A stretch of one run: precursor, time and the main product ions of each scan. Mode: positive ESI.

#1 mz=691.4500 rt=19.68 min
[364.441, 3],[506.285, 3],[544.308, 4],[561.303, 16],[562.302, 32],[570.075, 9],[579.294, 3],[600.379, 6],[617.391, 13],[618.360, 38],[631.456, 12],[635.316, 3],[656.437, 4],[660.560, 4],[661.476, 5],[673.358, 15],[674.389, 28],[682.585, 100],[683.551, 5]

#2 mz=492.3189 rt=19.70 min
[339.238, 4],[385.346, 3],[386.347, 3],[418.256, 4],[419.235, 6],[421.303, 13],[422.282, 11],[433.268, 4],[435.219, 5],[436.216, 30],[455.381, 11],[456.365, 15],[474.267, 24],[475.316, 100],[483.753, 5]

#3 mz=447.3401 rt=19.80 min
[347.240, 24],[348.241, 3],[359.247, 60],[360.238, 7],[391.202, 7],[401.210, 8],[411.321, 3],[417.324, 6],[429.321, 45],[430.353, 13],[431.114, 5],[447.346, 100]

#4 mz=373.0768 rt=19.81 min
[115.085, 3],[221.149, 13],[233.149, 4],[245.149, 4],[291.190, 3],[303.227, 35],[327.226, 100]

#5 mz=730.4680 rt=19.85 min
[183.035, 4],[201.045, 14],[255.098, 26],[313.197, 62],[392.268, 8],[401.196, 31],[455.239, 38],[513.342, 100],[529.268, 9],[641.359, 16],[659.369, 30],[712.556, 7],[713.470, 20]

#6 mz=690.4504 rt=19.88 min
[184.041, 8],[221.210, 4],[265.250, 3],[341.985, 5],[357.271, 5],[364.096, 5],[505.336, 6],[543.310, 9],[560.412, 6],[561.303, 72],[569.424, 13],[592.541, 3],[599.379, 18],[617.301, 90],[631.474, 7],[637.818, 4],[655.405, 5],[660.566, 3],[672.335, 20],[673.337, 28],[681.650, 100],[682.559, 6],[690.445, 10]

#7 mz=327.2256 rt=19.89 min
[133.038, 7],[135.027, 7],[174.873, 4],[177.118, 6],[211.123, 9],[215.129, 4],[229.201, 4],[239.140, 6],[243.207, 4],[245.141, 11],[250.946, 31],[253.242, 8],[255.042, 6],[261.201, 6],[265.260, 4],[267.212, 6],[269.196, 4],[270.324, 6],[271.119, 61],[281.204, 20],[283.266, 7],[284.267, 4],[285.152, 11],[291.198, 8],[299.195, 22],[308.289, 9],[309.196, 100],[310.352, 5]

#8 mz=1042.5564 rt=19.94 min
[289.152, 17],[493.245, 46],[573.402, 17],[777.430, 100],[857.488, 28],[909.506, 4],[927.564, 5],[1025.615, 12]

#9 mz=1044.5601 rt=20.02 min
[289.151, 14],[290.201, 12],[291.223, 5],[493.241, 24],[494.247, 43],[495.355, 17],[573.269, 5],[574.416, 9],[575.326, 7],[743.263, 4],[777.434, 16],[778.422, 65],[779.406, 100],[780.022, 4],[819.551, 5],[858.566, 12],[859.460, 36],[911.548, 7],[929.549, 8],[1009.556, 6],[1026.607, 8],[1027.648, 24]

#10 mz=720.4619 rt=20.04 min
[184.009, 56],[259.154, 5],[535.549, 11],[543.249, 6],[579.667, 10],[599.333, 14],[617.419, 5],[622.591, 4],[637.439, 40],[655.340, 58],[674.372, 4],[677.425, 3],[684.524, 14],[685.583, 4],[702.496, 21],[703.328, 100],[704.041, 3]

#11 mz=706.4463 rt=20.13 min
[183.988, 95],[185.052, 5],[349.335, 4],[507.381, 4],[521.244, 22],[559.309, 12],[563.534, 3],[565.463, 7],[576.087, 4],[577.291, 100],[580.341, 5],[608.449, 6],[615.234, 4],[633.381, 10],[647.521, 3],[650.287, 5],[660.240, 4],[661.486, 4],[662.289, 5],[671.066, 16],[688.472, 51],[689.490, 36],[694.517, 3]

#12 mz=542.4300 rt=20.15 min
[139.016, 2],[149.086, 2],[150.076, 2],[151.078, 3],[195.057, 28],[196.078, 18],[197.069, 5],[209.159, 2],[281.127, 43],[282.114, 54],[283.124, 17],[358.183, 13],[359.188, 22],[360.183, 11],[367.154, 4],[493.438, 3],[494.413, 2],[497.487, 2],[498.437, 2],[507.380, 2],[523.434, 4],[524.427, 8],[525.377, 12],[542.431, 100]

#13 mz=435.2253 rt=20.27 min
[305.068, 4],[323.082, 18],[361.158, 25],[379.167, 100],[417.237, 14]

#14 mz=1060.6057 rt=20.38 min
[251.122, 3],[265.130, 6],[327.228, 4],[535.388, 18],[549.354, 26],[741.449, 4],[777.456, 6],[819.455, 82],[833.530, 100],[875.520, 4],[1042.751, 5],[1043.583, 22]

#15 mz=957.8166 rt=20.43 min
[261.127, 3],[316.258, 84],[596.366, 3],[617.612, 4],[618.337, 3],[696.468, 4],[697.516, 57],[698.507, 15],[700.518, 3],[704.522, 6],[715.545, 6],[782.526, 4],[795.633, 4],[816.669, 4],[857.462, 4],[870.554, 4],[880.730, 4],[895.483, 4],[897.366, 4],[901.698, 4],[902.509, 5],[904.407, 6],[913.502, 5],[921.638, 8],[922.599, 5],[927.003, 5],[939.646, 37],[940.389, 100]

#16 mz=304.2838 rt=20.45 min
[91.086, 4],[118.124, 6],[122.041, 100],[123.021, 5],[135.168, 7],[136.113, 19],[149.145, 4],[178.128, 5],[205.154, 5],[206.095, 3],[212.206, 41],[233.213, 7],[234.148, 5],[247.186, 3],[248.190, 10],[249.079, 22],[256.227, 95],[257.207, 6],[258.202, 21],[260.215, 4],[261.154, 5],[262.107, 5],[269.309, 8],[275.286, 4],[285.308, 15],[286.244, 89],[287.140, 74],[301.134, 3]

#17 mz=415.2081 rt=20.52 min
[91.024, 4],[119.049, 100],[126.980, 7],[133.019, 5],[247.119, 3],[277.051, 7],[279.056, 4],[295.069, 29],[397.272, 12]

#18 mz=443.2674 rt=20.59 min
[288.262, 4],[317.108, 2],[369.076, 2],[373.231, 2],[386.261, 2],[387.196, 61],[388.194, 10],[397.313, 2],[407.259, 2],[415.229, 2],[424.404, 3],[425.282, 19],[426.282, 4],[443.263, 100]

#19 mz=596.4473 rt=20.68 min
[140.946, 3],[237.056, 4],[281.079, 20],[304.241, 3],[337.154, 100],[338.166, 5],[414.224, 14],[578.362, 7],[579.408, 4]

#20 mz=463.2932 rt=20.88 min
[351.169, 4],[389.187, 62],[389.819, 4],[407.231, 100],[445.275, 56]

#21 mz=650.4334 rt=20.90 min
[184.000, 100],[184.901, 4],[509.458, 4],[632.521, 15],[633.346, 5]

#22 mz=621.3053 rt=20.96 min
[565.287, 100],[566.259, 25],[603.450, 4]

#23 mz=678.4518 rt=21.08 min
[177.010, 100],[184.000, 40],[291.213, 4],[537.373, 3],[618.509, 6],[660.507, 12],[661.435, 76]

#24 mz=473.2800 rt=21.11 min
[163.121, 4],[311.130, 35],[323.134, 7],[389.245, 100],[399.212, 9],[417.227, 29],[455.264, 27]

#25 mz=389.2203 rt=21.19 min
[129.033, 27],[137.018, 5],[241.109, 6],[263.269, 6],[269.206, 6],[270.301, 7],[277.124, 6],[279.188, 5],[298.312, 36],[299.333, 8],[314.258, 9],[315.209, 62],[316.181, 6],[319.161, 10],[329.234, 5],[331.240, 6],[332.294, 58],[333.194, 100],[334.172, 7],[343.228, 12],[345.298, 6],[347.175, 5],[351.256, 5],[353.323, 12],[361.227, 8],[370.273, 15],[371.252, 79],[372.281, 11]

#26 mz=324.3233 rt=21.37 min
[81.116, 8],[102.068, 41],[109.131, 10],[111.119, 6],[125.081, 6],[135.037, 24],[137.072, 7],[172.999, 6],[199.172, 7],[228.246, 20],[242.304, 8],[249.263, 26],[250.141, 11],[254.204, 7],[267.172, 18],[268.081, 62],[269.166, 16],[280.329, 18],[281.229, 8],[282.250, 11],[283.236, 15],[288.295, 13],[289.214, 33],[292.332, 21],[296.295, 27],[297.217, 7],[306.200, 100],[307.272, 51]

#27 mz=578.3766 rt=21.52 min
[184.017, 100],[239.186, 3],[265.204, 5],[270.283, 4],[311.227, 3],[488.384, 3],[548.409, 7],[560.357, 9],[561.374, 4],[566.696, 4],[569.864, 9],[572.353, 7]

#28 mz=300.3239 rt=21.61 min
[177.104, 3],[244.159, 40],[272.290, 3],[282.279, 100],[300.323, 33]

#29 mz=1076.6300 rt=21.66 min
[265.203, 4],[266.198, 5],[549.370, 8],[550.347, 20],[551.375, 11],[833.613, 6],[834.485, 58],[835.531, 100],[1041.849, 3],[1058.885, 6],[1059.659, 15]

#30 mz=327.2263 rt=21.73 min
[133.045, 9],[135.054, 15],[174.969, 7],[177.074, 5],[209.128, 5],[215.018, 7],[219.063, 9],[221.151, 5],[239.212, 5],[243.184, 7],[245.108, 6],[249.121, 6],[251.023, 41],[257.251, 8],[267.180, 14],[269.230, 5],[271.088, 92],[281.284, 16],[283.207, 9],[285.035, 20],[291.224, 10],[298.282, 14],[299.247, 43],[308.279, 6],[309.192, 100],[310.199, 12],[318.111, 11],[318.826, 5]

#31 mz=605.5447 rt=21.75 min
[135.060, 2],[137.059, 1],[149.135, 2],[151.105, 1],[153.084, 1],[247.231, 5],[249.258, 2],[265.216, 25],[266.223, 2],[267.213, 9],[321.244, 5],[323.332, 1],[341.292, 2],[364.279, 2],[365.347, 2],[464.570, 1],[465.502, 1],[500.429, 1],[518.448, 1],[531.561, 4],[549.503, 4],[559.288, 1],[561.562, 1],[570.482, 2],[587.379, 8],[588.387, 12],[596.791, 1],[605.539, 100]

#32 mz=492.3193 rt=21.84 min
[391.266, 9],[392.336, 4],[418.306, 7],[419.226, 6],[435.184, 11],[436.223, 49],[445.330, 17],[446.324, 16],[456.197, 4],[457.234, 3],[474.384, 28],[475.280, 100],[475.883, 5],[483.485, 55],[484.418, 3]

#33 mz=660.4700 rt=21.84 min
[184.072, 100],[233.149, 4],[251.126, 43],[252.129, 37],[253.132, 18],[307.188, 28],[308.191, 39],[309.194, 21],[351.203, 11],[352.206, 15],[363.251, 3],[364.254, 5],[365.256, 4],[399.174, 4],[400.179, 16],[401.183, 14],[418.190, 9],[419.193, 9],[456.240, 5],[457.245, 9],[512.305, 5],[513.309, 9]

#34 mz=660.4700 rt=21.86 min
[184.042, 6],[474.263, 7],[475.284, 12],[512.367, 3],[513.379, 7],[529.318, 9],[530.361, 47],[531.353, 100],[537.287, 9],[569.463, 7],[585.924, 5],[586.683, 11],[587.406, 30],[614.472, 3],[625.469, 8],[630.476, 9],[642.493, 8],[643.445, 12],[660.471, 5]

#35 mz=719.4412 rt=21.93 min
[366.246, 3],[368.148, 4],[478.148, 6],[488.245, 20],[516.239, 12],[534.216, 21],[544.293, 100],[545.044, 5],[590.190, 6],[600.376, 21],[638.443, 3],[656.425, 10]

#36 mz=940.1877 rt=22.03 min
[339.954, 8],[566.161, 100],[584.161, 12],[923.061, 10]

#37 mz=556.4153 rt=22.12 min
[197.008, 4],[241.054, 4],[270.235, 73],[297.132, 100],[374.199, 9],[415.284, 8],[500.345, 3],[538.397, 8],[539.419, 17],[556.408, 14]

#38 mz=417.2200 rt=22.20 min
[121.054, 3],[129.038, 19],[297.096, 7],[304.983, 4],[311.122, 8],[323.118, 4],[347.133, 7],[361.127, 100],[361.751, 4],[375.166, 6],[389.205, 81],[389.825, 4],[399.250, 24],[408.413, 5]

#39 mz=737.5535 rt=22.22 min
[184.058, 14],[229.186, 9],[263.267, 32],[341.293, 9],[397.144, 21],[453.146, 39],[471.281, 26],[477.456, 9],[481.333, 7],[495.408, 31],[505.259, 8],[506.282, 9],[551.418, 7],[552.470, 28],[561.286, 17],[562.361, 38],[608.303, 7],[639.596, 37],[677.479, 20],[681.439, 9],[691.546, 12],[693.601, 7],[701.498, 17],[702.408, 7],[707.614, 15],[709.114, 9],[719.475, 100],[720.522, 47]

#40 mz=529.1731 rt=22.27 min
[155.053, 5],[339.969, 6],[387.250, 6],[388.298, 4],[455.298, 11],[456.347, 4],[473.271, 42],[510.463, 7],[511.998, 100]

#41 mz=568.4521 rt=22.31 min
[149.054, 2],[195.075, 16],[225.129, 4],[281.131, 34],[309.158, 5],[310.155, 2],[358.196, 69],[386.227, 4],[512.345, 2],[524.513, 3],[550.428, 20],[551.426, 14],[568.460, 100]

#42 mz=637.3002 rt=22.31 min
[184.072, 37],[259.167, 7],[337.021, 11],[353.185, 18],[393.083, 19],[469.113, 9],[525.174, 60],[581.235, 100]

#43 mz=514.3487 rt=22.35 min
[133.084, 5],[135.079, 3],[209.151, 4],[227.126, 4],[233.149, 5],[270.204, 16],[270.277, 100],[271.281, 17],[288.287, 16],[298.309, 3],[311.129, 3],[315.178, 5],[317.247, 4],[329.135, 5],[361.268, 7],[385.196, 9],[399.320, 37],[400.322, 15],[441.255, 4],[443.346, 45],[444.348, 19],[468.374, 4],[495.446, 4]

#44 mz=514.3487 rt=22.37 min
[270.226, 37],[271.200, 7],[288.290, 6],[385.192, 6],[399.276, 12],[400.284, 5],[441.252, 100],[443.345, 25],[444.358, 10],[458.340, 11],[467.321, 3],[468.325, 5],[469.261, 9],[479.340, 6],[495.502, 6],[496.454, 28],[497.318, 43],[505.495, 31]

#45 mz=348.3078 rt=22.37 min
[209.118, 96],[231.045, 73],[231.057, 69],[235.028, 89],[252.816, 100],[271.260, 87]

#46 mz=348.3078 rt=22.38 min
[89.086, 16],[133.105, 17],[134.070, 9],[151.041, 100],[152.045, 32],[176.116, 4],[203.241, 6],[213.086, 11],[221.148, 6],[222.083, 8],[240.261, 6],[258.171, 4],[260.180, 8],[277.228, 13],[278.204, 42],[279.066, 6],[286.288, 24],[291.182, 10],[292.169, 32],[293.177, 8],[302.200, 9],[304.246, 11],[313.329, 7],[316.154, 5],[318.217, 4],[330.272, 62],[331.184, 27],[348.311, 27]

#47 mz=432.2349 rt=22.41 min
[98.983, 8],[171.136, 100],[172.140, 73],[173.142, 7],[221.150, 4],[233.149, 19],[245.149, 13],[246.151, 3],[279.191, 13],[303.227, 17],[304.227, 3],[312.295, 4],[315.226, 35],[316.229, 19],[329.242, 8],[330.245, 5],[331.220, 3],[349.267, 12],[361.265, 17],[362.267, 5],[385.304, 25],[386.308, 9],[414.077, 7]

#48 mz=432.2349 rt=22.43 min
[171.115, 100],[172.137, 61],[173.163, 8],[273.201, 15],[315.276, 15],[316.247, 10],[317.294, 9],[320.897, 32],[321.924, 7],[322.970, 21],[329.270, 15],[330.312, 10],[344.014, 9],[345.260, 5],[349.222, 13],[350.319, 5],[361.257, 33],[362.316, 10],[375.190, 8],[376.230, 16],[385.373, 19],[386.289, 12],[396.381, 7],[397.287, 5],[404.390, 5],[413.451, 16],[414.270, 57],[415.247, 95]

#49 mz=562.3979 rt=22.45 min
[270.204, 7],[286.227, 11],[303.210, 54],[341.275, 37],[351.259, 10],[353.437, 5],[373.242, 14],[380.198, 13],[390.314, 18],[409.375, 6],[421.317, 89],[447.496, 7],[450.273, 7],[461.248, 13],[475.086, 19],[488.485, 8],[492.316, 5],[499.399, 9],[502.383, 9],[506.311, 66],[516.445, 6],[517.405, 5],[526.476, 18],[527.391, 34],[544.399, 100],[545.456, 61],[553.304, 15],[554.076, 8]

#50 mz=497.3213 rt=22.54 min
[183.977, 5],[310.318, 7],[342.293, 3],[367.245, 7],[381.298, 16],[385.252, 3],[441.223, 100],[442.229, 13],[451.319, 16],[453.357, 5],[461.249, 12],[478.719, 8],[479.384, 56],[480.355, 17]

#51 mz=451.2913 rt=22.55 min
[315.227, 10],[345.237, 6],[351.203, 20],[381.214, 13],[415.315, 100],[421.281, 3],[451.289, 74]

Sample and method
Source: Homo sapiens
Acquired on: LTQ Orbitrap Velos
Preparation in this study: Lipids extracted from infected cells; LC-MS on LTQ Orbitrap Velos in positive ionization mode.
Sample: dose: MOI 5; time: 72 h post-infection; method: lipidomics, positive ionization, LTQ Orbitrap Velos; treatment: icSARS-CoV delta ORF6 mutant infection; strain: 2B4; material: cells
Study: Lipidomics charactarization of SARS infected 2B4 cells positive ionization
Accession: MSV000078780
